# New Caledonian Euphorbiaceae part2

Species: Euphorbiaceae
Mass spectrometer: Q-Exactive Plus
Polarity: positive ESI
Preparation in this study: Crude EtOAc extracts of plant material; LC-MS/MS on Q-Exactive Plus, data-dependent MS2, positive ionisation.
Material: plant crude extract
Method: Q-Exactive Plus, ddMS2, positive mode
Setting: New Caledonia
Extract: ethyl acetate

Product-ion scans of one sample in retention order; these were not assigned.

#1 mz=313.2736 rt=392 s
313.275 : 10.5
123.117 : 6.8
109.101 : 17.8
97.102 : 10.4
95.086 : 37.1
85.102 : 43.4
83.086 : 20.3
81.070 : 24.9
71.086 : 79.9
69.071 : 18.5
67.055 : 14.6
57.071 : 100.0
57.034 : 28.7
55.055 : 9.8

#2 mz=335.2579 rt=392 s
261.221 : 20.7
149.132 : 27.2
135.117 : 41.9
121.101 : 47.0
119.086 : 21.1
109.101 : 45.3
107.086 : 42.5
95.086 : 90.7
93.070 : 44.5
81.070 : 100.0
79.055 : 23.9
69.070 : 22.4
67.055 : 64.2
57.034 : 34.5

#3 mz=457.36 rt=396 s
159.117 : 58.9
157.101 : 51.2
149.096 : 71.1
145.101 : 48.9
135.117 : 75.4
133.101 : 75.6
121.101 : 99.1
119.086 : 62.7
111.081 : 57.0
109.101 : 97.9
107.086 : 81.5
95.086 : 100.0
81.070 : 56.7
69.034 : 70.9

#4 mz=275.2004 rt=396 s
275.200 : 99.8
163.112 : 28.8
149.096 : 42.8
147.117 : 53.7
145.101 : 45.0
133.101 : 100.0
131.086 : 30.8
119.086 : 74.1
107.086 : 43.3
105.070 : 69.7
95.086 : 34.9
93.070 : 41.3
91.055 : 36.0
81.070 : 40.4

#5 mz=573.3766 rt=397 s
541.348 : 14.9
523.337 : 12.7
513.353 : 13.0
481.330 : 31.1
463.318 : 16.3
455.275 : 12.7
441.261 : 100.0
413.266 : 15.3
381.241 : 16.5
373.235 : 29.5
313.213 : 15.3
305.172 : 43.7
229.120 : 23.9
160.086 : 14.6

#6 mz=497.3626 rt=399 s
233.154 : 100.0
229.159 : 50.7
173.133 : 76.6
161.132 : 35.0
159.117 : 37.7
147.117 : 79.4
135.117 : 53.0
133.101 : 59.0
121.101 : 83.0
119.086 : 43.8
109.102 : 99.7
107.086 : 49.0
95.086 : 54.1
81.070 : 40.5

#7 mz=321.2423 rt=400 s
275.201 : 87.8
147.117 : 46.8
133.101 : 66.2
121.101 : 58.6
119.086 : 70.5
107.086 : 74.9
105.070 : 59.3
97.102 : 38.3
95.086 : 85.7
93.070 : 74.2
81.070 : 100.0
79.055 : 56.7
69.071 : 43.0
67.055 : 53.6

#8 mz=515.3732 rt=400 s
515.369 : 17.2
233.154 : 100.0
189.164 : 14.4
173.133 : 23.1
161.133 : 16.2
147.117 : 23.4
135.117 : 18.7
133.101 : 18.3
121.101 : 26.7
119.086 : 27.9
109.101 : 35.9
107.086 : 17.3
95.086 : 22.8
81.070 : 14.7

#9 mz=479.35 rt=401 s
419.330 : 51.2
337.252 : 66.9
229.158 : 98.5
211.148 : 38.5
203.143 : 48.3
201.164 : 39.2
189.164 : 63.1
159.117 : 61.3
147.117 : 48.7
145.101 : 41.7
121.101 : 100.0
109.101 : 90.3
107.086 : 47.9
95.086 : 45.0

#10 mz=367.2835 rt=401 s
173.133 : 11.4
159.117 : 11.7
147.117 : 10.7
135.117 : 18.1
123.117 : 16.9
121.101 : 21.6
109.101 : 37.1
107.086 : 20.1
95.086 : 91.2
93.070 : 18.8
83.086 : 12.1
81.070 : 100.0
69.070 : 14.6
67.055 : 69.5

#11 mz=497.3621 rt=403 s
233.154 : 100.0
229.159 : 39.1
189.164 : 43.8
173.132 : 73.5
161.132 : 41.0
159.117 : 36.5
147.117 : 72.5
135.117 : 48.4
133.101 : 46.5
121.101 : 75.7
119.086 : 41.7
109.101 : 74.5
107.086 : 42.7
95.086 : 40.8

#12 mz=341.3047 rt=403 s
341.306 : 9.2
109.101 : 17.3
97.102 : 15.2
95.086 : 31.7
89.060 : 6.1
85.102 : 46.2
83.086 : 15.4
81.070 : 24.5
71.086 : 74.5
69.070 : 18.6
67.055 : 15.1
57.071 : 100.0
57.034 : 28.1
55.055 : 9.4

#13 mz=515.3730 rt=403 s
515.374 : 29.2
233.153 : 100.0
173.132 : 34.5
161.132 : 17.3
159.117 : 18.4
147.117 : 29.4
135.117 : 32.8
133.101 : 18.7
121.101 : 33.3
119.086 : 32.1
109.101 : 44.1
107.086 : 25.6
95.086 : 26.7
63.885 : 16.9

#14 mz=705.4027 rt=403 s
705.402 : 100.0
544.353 : 11.0
543.350 : 93.4
347.094 : 3.8

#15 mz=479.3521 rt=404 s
419.331 : 40.2
337.252 : 53.5
229.159 : 99.6
203.143 : 41.2
189.164 : 65.1
159.117 : 54.2
147.117 : 45.5
145.101 : 38.9
135.117 : 45.1
133.101 : 45.9
121.101 : 100.0
109.102 : 78.6
95.086 : 48.4
81.070 : 38.9

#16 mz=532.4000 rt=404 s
532.392 : 32.3
437.341 : 12.5
233.154 : 100.0
215.143 : 11.8
189.164 : 11.6
187.148 : 5.6
173.133 : 8.9
147.118 : 16.0
145.101 : 9.0
135.117 : 9.1
121.102 : 16.6
109.102 : 14.2
107.086 : 5.6
81.070 : 10.6

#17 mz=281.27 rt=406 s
245.226 : 26.0
133.101 : 26.8
123.117 : 33.3
121.101 : 26.3
109.101 : 65.3
97.102 : 53.6
95.086 : 98.6
93.070 : 25.2
83.086 : 68.5
81.070 : 100.0
69.070 : 78.3
67.055 : 49.8
57.071 : 32.7
55.055 : 33.7

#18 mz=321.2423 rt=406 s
219.174 : 100.0
149.096 : 43.0
133.101 : 23.6
125.096 : 30.9
119.086 : 34.5
107.086 : 52.1
105.070 : 26.5
97.101 : 30.0
95.086 : 25.2
93.070 : 35.4
81.070 : 36.2
79.055 : 35.5
67.055 : 33.2
57.034 : 26.6

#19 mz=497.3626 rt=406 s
233.153 : 100.0
229.159 : 29.5
189.164 : 32.0
173.132 : 70.5
161.132 : 35.4
159.116 : 30.3
147.117 : 61.0
145.102 : 30.8
135.117 : 53.7
133.101 : 37.7
121.102 : 68.1
119.086 : 33.5
109.101 : 72.0
95.086 : 39.9

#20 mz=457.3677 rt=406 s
261.185 : 33.3
251.164 : 100.0
243.174 : 30.1
205.159 : 16.5
187.148 : 39.0
177.164 : 16.0
145.101 : 35.9
133.101 : 18.4
123.117 : 29.3
121.101 : 30.3
109.101 : 35.1
107.086 : 19.7
95.086 : 36.4
81.070 : 17.3

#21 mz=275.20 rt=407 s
275.200 : 100.0
149.096 : 77.8
147.117 : 69.8
145.101 : 35.8
133.101 : 99.4
119.086 : 91.5
107.086 : 55.8
105.070 : 89.2
93.070 : 44.5
91.055 : 53.1
81.070 : 47.6
79.055 : 43.9
67.055 : 44.2
55.055 : 36.5

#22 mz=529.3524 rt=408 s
465.298 : 23.9
397.231 : 5.5
345.206 : 5.2
329.209 : 15.8
311.200 : 7.3
297.182 : 7.5
261.147 : 16.4
229.120 : 100.0
217.120 : 5.3
175.110 : 5.5
159.078 : 5.2
107.086 : 5.0
89.060 : 7.7
55.055 : 4.8

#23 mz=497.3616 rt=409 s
497.363 : 100.0
233.154 : 53.2
173.132 : 51.5
159.117 : 48.6
147.117 : 53.8
145.101 : 33.7
135.117 : 35.9
133.102 : 54.2
121.102 : 46.5
119.086 : 42.6
109.102 : 69.9
107.086 : 42.2
95.086 : 59.5
81.070 : 33.7

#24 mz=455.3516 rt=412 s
437.342 : 25.2
247.169 : 35.7
233.154 : 37.7
231.174 : 14.3
230.162 : 8.8
229.159 : 100.0
215.143 : 17.7
207.174 : 83.3
189.164 : 62.0
175.112 : 8.8
163.148 : 8.9
135.117 : 16.0
133.101 : 12.8
119.086 : 11.9

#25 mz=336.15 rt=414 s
225.042 : 35.8
203.021 : 24.7
191.000 : 30.6
189.006 : 100.0
185.011 : 43.7
176.985 : 21.6
174.990 : 77.2
170.995 : 42.9
169.016 : 31.9
157.016 : 61.2
155.000 : 22.5
143.000 : 21.3
140.985 : 20.3
131.000 : 21.4

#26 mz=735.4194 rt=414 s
735.419 : 43.4
679.356 : 9.2
678.350 : 3.6
514.265 : 4.6
513.258 : 3.8
499.240 : 4.3
472.217 : 2.6
471.209 : 3.0
458.235 : 10.7
457.231 : 100.0
441.236 : 14.8
370.200 : 3.9
253.080 : 5.2
181.071 : 4.8

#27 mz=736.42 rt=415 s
736.422 : 27.3
680.359 : 5.4
679.358 : 7.2
514.263 : 6.8
513.256 : 3.7
472.216 : 3.7
458.234 : 41.7
457.231 : 100.0
442.240 : 6.1
441.236 : 14.3
371.206 : 3.5
253.079 : 6.7
236.149 : 3.7
181.071 : 4.2

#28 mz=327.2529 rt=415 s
127.112 : 18.1
109.101 : 13.1
95.086 : 2.4
93.037 : 2.5
71.086 : 2.6
67.055 : 8.8
57.071 : 100.0

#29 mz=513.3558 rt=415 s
513.352 : 21.1
481.328 : 79.8
463.318 : 21.0
449.301 : 22.8
381.239 : 18.1
329.207 : 22.0
313.214 : 58.7
297.182 : 17.1
261.147 : 22.8
193.083 : 26.4
177.089 : 100.0
161.057 : 27.1
93.032 : 23.4
89.060 : 18.5

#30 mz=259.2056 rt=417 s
259.206 : 47.1
201.164 : 38.8
185.132 : 22.5
175.148 : 100.0
175.112 : 23.8
161.132 : 29.5
159.117 : 36.6
145.101 : 35.3
133.101 : 28.9
123.117 : 25.7
119.086 : 40.8
85.065 : 24.1
71.050 : 21.6
69.070 : 29.4

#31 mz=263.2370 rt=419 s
263.237 : 22.3
245.226 : 21.0
133.101 : 22.2
123.117 : 28.1
121.101 : 23.5
109.101 : 58.6
107.086 : 19.9
95.086 : 100.0
93.070 : 24.5
83.086 : 20.0
81.070 : 99.7
69.071 : 24.3
67.055 : 68.8
57.071 : 16.1

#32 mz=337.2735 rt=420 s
133.101 : 15.3
123.117 : 25.5
121.101 : 19.4
109.101 : 60.0
107.086 : 19.8
97.102 : 24.5
95.086 : 100.0
93.070 : 21.8
83.086 : 39.4
81.070 : 95.2
69.071 : 52.3
67.055 : 66.7
57.034 : 30.8
55.055 : 25.3

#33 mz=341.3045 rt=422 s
341.306 : 7.4
109.101 : 17.0
97.101 : 12.0
95.086 : 30.9
89.060 : 6.4
85.102 : 45.2
83.086 : 16.5
81.070 : 22.5
71.086 : 72.1
69.070 : 16.8
67.055 : 13.9
57.071 : 100.0
57.034 : 24.4
55.055 : 9.2

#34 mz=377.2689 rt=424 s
149.133 : 42.5
135.117 : 62.3
133.101 : 37.4
131.086 : 33.8
121.101 : 78.6
119.086 : 33.3
109.102 : 44.4
107.086 : 71.6
105.070 : 36.2
95.086 : 96.4
93.070 : 99.1
81.070 : 100.0
79.055 : 67.4
67.055 : 80.3

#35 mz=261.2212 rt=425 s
261.221 : 43.7
243.211 : 24.3
149.132 : 35.5
135.117 : 60.0
121.101 : 78.0
119.086 : 25.2
109.101 : 30.2
107.086 : 73.5
105.070 : 24.3
95.086 : 62.8
93.070 : 100.0
81.070 : 76.1
79.055 : 55.3
67.055 : 49.4

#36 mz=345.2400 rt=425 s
345.240 : 100.0
300.237 : 2.6
108.595 : 2.6
108.385 : 2.9
105.071 : 3.7
90.529 : 2.5
76.156 : 2.6
72.783 : 2.8
64.633 : 22.7
60.377 : 2.5
51.540 : 2.3
51.325 : 2.7
51.225 : 2.5

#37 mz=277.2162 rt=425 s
277.216 : 23.4
179.143 : 18.5
149.133 : 20.1
135.117 : 68.8
121.101 : 54.0
107.086 : 63.3
105.070 : 18.4
99.081 : 18.2
95.086 : 38.3
93.070 : 100.0
81.070 : 48.7
79.055 : 44.3
71.086 : 46.7
67.055 : 32.2

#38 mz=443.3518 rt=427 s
179.070 : 53.0
139.075 : 48.4
137.060 : 33.7
135.117 : 32.8
123.117 : 44.6
121.101 : 36.8
109.101 : 74.6
107.086 : 41.4
97.101 : 39.0
95.086 : 99.0
83.086 : 65.6
81.070 : 87.5
69.070 : 100.0
57.071 : 39.5

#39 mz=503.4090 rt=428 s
159.117 : 26.1
149.132 : 31.7
135.117 : 91.2
133.101 : 32.1
123.117 : 36.7
121.101 : 79.1
119.086 : 39.6
109.101 : 90.3
107.086 : 96.3
105.070 : 28.2
95.086 : 100.0
93.070 : 56.6
81.070 : 97.4
69.070 : 52.8

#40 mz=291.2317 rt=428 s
149.132 : 54.2
147.117 : 26.0
135.117 : 90.5
133.101 : 20.3
121.101 : 85.3
119.085 : 24.5
109.101 : 26.6
107.086 : 80.9
95.086 : 49.1
93.070 : 100.0
81.070 : 56.7
79.055 : 57.1
69.070 : 21.5
67.055 : 34.2

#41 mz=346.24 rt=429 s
346.243 : 100.0
148.857 : 3.7
146.977 : 4.6
135.117 : 5.9
121.101 : 5.6
119.085 : 4.3
109.102 : 4.6
95.086 : 7.0
81.070 : 3.8
50.024 : 4.5

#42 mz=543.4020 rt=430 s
543.405 : 49.0
484.382 : 15.3
483.381 : 100.0
465.368 : 3.0
419.227 : 2.1
392.395 : 2.0
370.039 : 2.2
109.102 : 2.4
107.086 : 3.0
95.086 : 3.9
93.070 : 2.6
81.070 : 2.3
65.960 : 3.4
65.957 : 3.3

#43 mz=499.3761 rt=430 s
499.376 : 100.0
189.164 : 3.6
147.117 : 4.4
145.102 : 4.3
135.117 : 5.3
133.101 : 4.8
121.101 : 8.3
119.086 : 6.0
109.101 : 9.4
107.086 : 9.3
95.086 : 10.6
93.070 : 5.6
81.070 : 8.1
69.071 : 4.2

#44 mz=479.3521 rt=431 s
267.174 : 51.6
197.132 : 28.5
185.133 : 31.9
171.117 : 27.0
159.117 : 29.6
145.101 : 34.4
137.096 : 31.1
133.101 : 30.8
121.101 : 38.7
109.101 : 100.0
107.086 : 30.0
95.086 : 67.4
81.070 : 33.7
69.070 : 96.0

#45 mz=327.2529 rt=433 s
123.117 : 7.9
111.117 : 4.8
109.101 : 26.0
97.102 : 8.1
95.086 : 45.8
85.102 : 35.4
83.086 : 8.4
81.070 : 28.2
71.086 : 63.1
69.071 : 20.4
67.055 : 17.8
63.991 : 6.5
57.071 : 100.0
55.055 : 6.0

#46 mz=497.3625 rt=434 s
159.117 : 56.5
157.101 : 47.5
149.096 : 61.4
145.101 : 45.4
137.096 : 45.7
135.117 : 46.1
133.101 : 48.7
121.102 : 55.8
111.081 : 46.9
109.101 : 100.0
107.086 : 53.9
95.086 : 73.4
81.070 : 50.4
69.070 : 63.8

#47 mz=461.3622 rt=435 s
167.070 : 45.9
139.075 : 34.9
137.060 : 95.1
127.039 : 45.0
125.060 : 76.0
123.117 : 32.0
109.101 : 76.3
97.101 : 45.6
95.086 : 95.0
83.086 : 76.4
81.070 : 100.0
69.070 : 91.0
57.071 : 41.5
55.055 : 36.9

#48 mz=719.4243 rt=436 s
719.424 : 100.0
442.239 : 1.6
441.236 : 19.5
370.199 : 8.0
301.177 : 1.3
163.048 : 1.4
94.027 : 1.4
63.934 : 2.7

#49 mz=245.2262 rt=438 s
245.226 : 100.0
203.179 : 24.4
189.164 : 57.3
175.148 : 48.7
163.148 : 44.2
161.132 : 35.4
149.132 : 35.7
135.117 : 33.7
123.117 : 30.8
121.101 : 28.2
109.101 : 42.4
107.086 : 24.7
95.086 : 40.5
81.070 : 24.6

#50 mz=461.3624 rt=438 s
177.091 : 64.5
165.091 : 53.5
139.075 : 45.3
137.060 : 54.2
123.117 : 34.2
109.101 : 67.7
107.086 : 34.1
95.086 : 88.4
83.086 : 56.0
81.070 : 100.0
71.086 : 40.0
69.070 : 87.9
64.053 : 86.3
57.071 : 53.7

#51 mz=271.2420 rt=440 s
271.242 : 100.0
215.180 : 37.2
189.164 : 39.0
175.148 : 29.7
161.132 : 30.7
149.133 : 39.1
147.117 : 27.5
135.117 : 38.8
123.117 : 38.2
121.101 : 53.3
109.102 : 52.4
107.086 : 44.4
95.086 : 60.2
81.070 : 53.7

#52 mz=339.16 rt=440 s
227.037 : 21.5
205.016 : 20.1
201.021 : 22.7
191.001 : 100.0
189.006 : 24.5
187.006 : 45.9
185.027 : 17.5
176.985 : 59.9
173.027 : 19.6
172.990 : 37.6
171.011 : 22.3
169.032 : 20.8
159.011 : 24.8
144.996 : 16.8

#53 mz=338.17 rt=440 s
225.042 : 20.1
203.021 : 22.5
199.027 : 21.8
191.001 : 31.8
189.006 : 100.0
185.011 : 50.0
176.985 : 20.1
174.990 : 64.1
170.995 : 40.7
169.016 : 24.3
167.037 : 20.2
157.016 : 25.6
143.000 : 20.1
131.000 : 21.5

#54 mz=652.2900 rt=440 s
602.248 : 13.6
601.244 : 16.8
574.254 : 77.3
573.251 : 100.0
564.270 : 10.6
563.266 : 12.5
545.247 : 12.1
518.227 : 18.5
517.223 : 28.5
513.193 : 11.8
500.222 : 13.3
499.213 : 15.5
488.217 : 20.8
487.213 : 34.9

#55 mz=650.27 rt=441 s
601.245 : 16.4
591.262 : 4.7
573.250 : 100.0
563.266 : 20.8
545.247 : 10.8
531.199 : 5.1
529.224 : 7.2
527.208 : 5.4
517.223 : 33.3
513.192 : 8.4
499.213 : 13.1
489.185 : 7.1
487.213 : 28.1
473.192 : 6.5

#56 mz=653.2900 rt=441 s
603.250 : 7.4
602.247 : 15.8
575.257 : 39.7
574.253 : 100.0
573.249 : 8.4
564.268 : 8.8
546.234 : 9.9
530.226 : 7.0
518.224 : 18.7
501.226 : 7.2
500.217 : 15.6
489.221 : 10.4
488.216 : 32.0
487.210 : 12.4

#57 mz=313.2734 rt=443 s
313.274 : 10.2
123.117 : 5.7
109.101 : 17.2
97.102 : 11.4
95.086 : 34.7
85.102 : 40.3
83.086 : 19.0
81.070 : 23.1
71.086 : 69.6
69.071 : 15.4
67.055 : 13.5
57.071 : 100.0
57.034 : 27.6
55.055 : 8.9

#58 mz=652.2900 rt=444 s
602.248 : 11.2
601.244 : 13.7
575.258 : 7.7
574.253 : 68.0
573.250 : 100.0
546.234 : 5.6
545.246 : 11.0
518.226 : 5.5
517.220 : 7.7
500.221 : 11.1
499.214 : 17.0
488.216 : 18.8
487.213 : 40.5
486.201 : 5.9

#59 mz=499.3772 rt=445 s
499.375 : 41.6
468.351 : 7.1
467.348 : 62.4
400.289 : 14.1
399.286 : 100.0
347.256 : 6.6
329.244 : 5.6
261.182 : 6.4
194.128 : 14.7
193.119 : 4.2
107.086 : 4.4
95.086 : 11.8
64.006 : 13.6
64.003 : 30.4

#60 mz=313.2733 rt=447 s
313.278 : 8.8
123.117 : 8.3
109.101 : 21.4
97.102 : 10.8
95.086 : 39.7
85.102 : 42.7
83.086 : 20.1
81.070 : 24.7
71.086 : 73.0
69.070 : 18.6
67.055 : 17.7
57.071 : 100.0
57.034 : 27.8
55.055 : 10.2

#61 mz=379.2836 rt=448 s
133.101 : 12.0
123.117 : 21.3
121.101 : 15.8
119.086 : 10.5
109.101 : 41.2
107.086 : 15.9
95.086 : 91.4
93.070 : 23.1
83.086 : 18.8
81.070 : 100.0
79.055 : 17.0
69.070 : 24.0
67.055 : 79.7
55.055 : 15.9

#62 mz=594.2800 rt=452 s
594.280 : 50.7
565.279 : 3.0
564.237 : 4.4
535.264 : 5.1
534.259 : 63.3
533.256 : 100.0
506.223 : 4.3
505.220 : 8.6
492.256 : 4.4
473.236 : 3.4
462.238 : 6.9
461.232 : 17.3
460.226 : 15.8
447.219 : 5.1

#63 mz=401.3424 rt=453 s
191.107 : 10.6
178.095 : 3.7
177.091 : 25.0
163.076 : 15.6
151.076 : 4.6
138.066 : 5.3
137.060 : 100.0
136.052 : 6.1
109.102 : 2.8
95.086 : 3.8
83.086 : 3.8
81.071 : 3.6
69.071 : 5.3
57.071 : 3.9

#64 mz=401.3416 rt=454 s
192.110 : 2.5
191.107 : 10.6
178.094 : 4.3
177.091 : 14.7
164.079 : 2.7
163.075 : 15.6
151.076 : 4.4
138.063 : 15.3
137.060 : 100.0
83.086 : 2.8
81.070 : 3.1
71.086 : 2.5
69.071 : 3.6
57.071 : 3.6

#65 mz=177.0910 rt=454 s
177.091 : 100.0
162.067 : 3.7
159.080 : 5.6
150.100 : 1.3
149.096 : 24.9
131.086 : 4.1
121.101 : 1.6
121.065 : 13.6
109.065 : 1.1
107.086 : 1.2
97.029 : 2.1
83.013 : 1.8
69.034 : 1.1
64.073 : 1.4

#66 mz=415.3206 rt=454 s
193.086 : 10.4
179.070 : 4.7
167.070 : 6.9
153.055 : 100.0
137.060 : 4.3
123.117 : 4.6
109.101 : 7.2
97.101 : 7.2
95.086 : 10.0
83.086 : 12.5
81.070 : 10.0
69.070 : 23.3
57.071 : 5.9
55.055 : 4.4

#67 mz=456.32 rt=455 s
456.315 : 3.7
438.306 : 8.7
437.302 : 17.8
175.037 : 2.1
174.024 : 12.5
173.021 : 100.0

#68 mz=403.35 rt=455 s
192.110 : 7.9
191.107 : 7.9
178.094 : 9.7
177.091 : 11.9
164.079 : 10.5
163.075 : 15.1
151.075 : 4.3
139.065 : 5.1
138.063 : 52.3
137.060 : 100.0
83.086 : 3.2
81.070 : 3.2
69.070 : 5.1
57.071 : 4.7

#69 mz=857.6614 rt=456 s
857.662 : 44.9
576.374 : 10.0
575.368 : 23.7
574.363 : 20.1
573.357 : 7.3
559.336 : 8.2
547.373 : 5.9
546.368 : 13.7
441.329 : 16.6
440.326 : 100.0
305.281 : 12.1
173.021 : 6.2
158.034 : 17.5
63.965 : 14.1

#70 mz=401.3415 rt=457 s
191.106 : 10.1
178.094 : 4.6
177.091 : 24.4
163.075 : 12.6
151.076 : 4.2
138.066 : 5.6
137.060 : 100.0
136.052 : 4.8
109.101 : 4.5
95.086 : 3.5
81.070 : 4.5
69.071 : 5.0
64.050 : 6.0
57.071 : 4.0

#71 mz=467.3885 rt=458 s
217.195 : 35.7
203.179 : 100.0
189.164 : 38.5
161.132 : 44.4
147.117 : 42.3
135.117 : 53.8
133.101 : 34.0
123.117 : 37.2
121.101 : 54.3
119.086 : 34.9
109.101 : 61.9
107.086 : 46.4
95.086 : 74.3
81.070 : 43.2

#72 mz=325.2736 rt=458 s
135.117 : 61.3
123.117 : 38.7
121.101 : 62.3
111.081 : 40.2
109.101 : 57.4
107.086 : 66.6
97.102 : 48.4
95.086 : 78.6
93.070 : 59.8
83.086 : 67.9
81.070 : 62.8
71.086 : 58.2
69.071 : 82.5
57.071 : 100.0

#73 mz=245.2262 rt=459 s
245.226 : 100.0
189.164 : 35.5
175.148 : 53.1
163.148 : 44.4
161.132 : 32.4
135.117 : 40.8
133.101 : 25.9
123.117 : 98.5
121.101 : 51.3
119.086 : 30.4
109.101 : 73.3
107.086 : 43.6
95.086 : 63.2
81.070 : 47.3

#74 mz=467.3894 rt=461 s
203.180 : 46.8
161.133 : 32.7
149.133 : 38.5
147.117 : 43.3
135.117 : 59.1
123.117 : 40.3
121.102 : 90.0
119.086 : 35.7
109.102 : 87.9
107.086 : 62.5
95.086 : 100.0
93.071 : 42.6
81.071 : 71.3
69.071 : 59.1

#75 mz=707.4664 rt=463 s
648.448 : 4.1
647.445 : 26.6
396.241 : 2.9
395.238 : 46.3
336.220 : 6.0
335.217 : 100.0

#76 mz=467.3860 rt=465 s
161.132 : 38.1
149.133 : 36.2
147.117 : 46.5
135.117 : 52.7
133.101 : 35.6
123.117 : 52.2
121.101 : 77.9
119.086 : 42.7
109.101 : 93.5
107.086 : 68.0
95.086 : 94.3
93.070 : 42.6
81.070 : 100.0
69.071 : 70.4

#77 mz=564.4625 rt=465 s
240.078 : 30.2
149.133 : 33.5
135.117 : 60.3
133.101 : 34.2
121.102 : 63.9
119.086 : 35.3
109.101 : 65.3
107.086 : 68.5
105.070 : 35.1
95.086 : 88.3
93.070 : 62.7
81.070 : 100.0
69.070 : 55.6
67.055 : 31.1

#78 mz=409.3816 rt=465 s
191.179 : 27.5
163.147 : 31.1
161.132 : 30.6
149.132 : 52.9
147.116 : 33.8
137.132 : 30.9
135.116 : 43.0
123.117 : 46.2
121.101 : 53.2
109.101 : 83.6
107.085 : 45.1
95.086 : 100.0
81.070 : 57.4
69.070 : 36.1

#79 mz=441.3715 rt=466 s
203.179 : 51.9
149.132 : 39.7
147.116 : 39.7
135.116 : 54.8
133.101 : 40.5
123.117 : 43.3
121.101 : 72.4
119.085 : 42.3
109.101 : 100.0
107.086 : 69.1
95.086 : 96.9
93.070 : 44.6
81.070 : 79.2
69.070 : 42.8

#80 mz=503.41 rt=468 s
165.091 : 35.1
149.133 : 43.8
147.117 : 36.0
135.117 : 64.6
133.101 : 31.5
123.117 : 36.5
121.101 : 67.0
111.117 : 46.0
109.101 : 100.0
107.086 : 75.8
95.086 : 88.1
93.070 : 59.8
81.070 : 89.2
69.071 : 95.1

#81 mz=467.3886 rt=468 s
161.133 : 38.1
149.133 : 40.1
147.117 : 40.8
135.117 : 60.3
133.101 : 35.9
123.117 : 42.4
121.101 : 55.8
119.086 : 37.4
109.101 : 100.0
107.086 : 59.7
95.086 : 85.0
93.070 : 39.2
81.070 : 75.5
69.070 : 52.0

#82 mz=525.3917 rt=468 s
525.390 : 66.9
466.373 : 23.5
465.370 : 100.0
459.518 : 2.3
154.042 : 2.3
135.117 : 2.9
95.086 : 3.1
89.060 : 4.9
83.011 : 3.3
64.049 : 36.9

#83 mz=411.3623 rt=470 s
191.179 : 14.9
161.132 : 16.5
149.132 : 24.3
147.117 : 16.6
137.133 : 97.0
135.117 : 27.4
123.117 : 38.8
121.101 : 28.0
109.101 : 42.5
107.086 : 23.0
95.086 : 100.0
85.065 : 16.9
81.070 : 63.9
69.070 : 16.6

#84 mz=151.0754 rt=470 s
151.075 : 100.0
124.085 : 1.5
123.081 : 31.9
111.080 : 5.3
110.072 : 3.2
108.057 : 1.3
105.070 : 3.5
95.086 : 18.5
93.070 : 1.6
83.050 : 0.8
81.070 : 1.5
69.034 : 1.5
68.050 : 1.2
67.055 : 5.4

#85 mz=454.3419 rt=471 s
454.341 : 100.0
306.285 : 2.2
305.281 : 25.6
213.088 : 1.8
190.086 : 2.1
174.066 : 5.1
173.054 : 5.1
172.050 : 80.6
109.102 : 2.2
107.086 : 2.0
95.086 : 2.4
81.070 : 1.8
69.070 : 2.2

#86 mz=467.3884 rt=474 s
217.195 : 40.7
203.179 : 48.7
191.179 : 42.7
189.164 : 51.5
161.132 : 56.5
147.117 : 55.9
135.117 : 64.0
123.117 : 47.7
121.101 : 68.7
119.086 : 44.9
109.101 : 82.4
107.086 : 59.2
95.086 : 100.0
81.070 : 53.2

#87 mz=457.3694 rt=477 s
147.117 : 24.6
135.117 : 31.6
133.102 : 29.0
121.102 : 44.1
119.086 : 33.1
109.102 : 78.6
107.086 : 61.6
105.070 : 33.9
95.086 : 70.1
93.071 : 66.9
81.071 : 100.0
69.071 : 55.5
67.055 : 33.1
64.034 : 26.6

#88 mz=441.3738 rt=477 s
149.132 : 39.9
147.117 : 31.5
135.117 : 57.6
133.101 : 31.6
125.096 : 100.0
123.117 : 40.3
121.101 : 64.1
119.086 : 34.0
109.101 : 88.5
107.086 : 62.8
95.086 : 99.9
93.070 : 36.7
81.070 : 66.5
69.071 : 39.5

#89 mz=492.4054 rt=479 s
133.102 : 30.8
121.102 : 38.6
119.086 : 40.2
109.102 : 47.4
107.086 : 72.1
105.071 : 48.8
95.086 : 80.2
93.071 : 81.6
91.055 : 35.3
81.071 : 100.0
79.055 : 35.1
69.071 : 75.9
67.055 : 39.9
55.055 : 33.2

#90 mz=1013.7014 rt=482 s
1013.701 : 100.0

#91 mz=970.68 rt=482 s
970.674 : 100.0
969.671 : 100.0
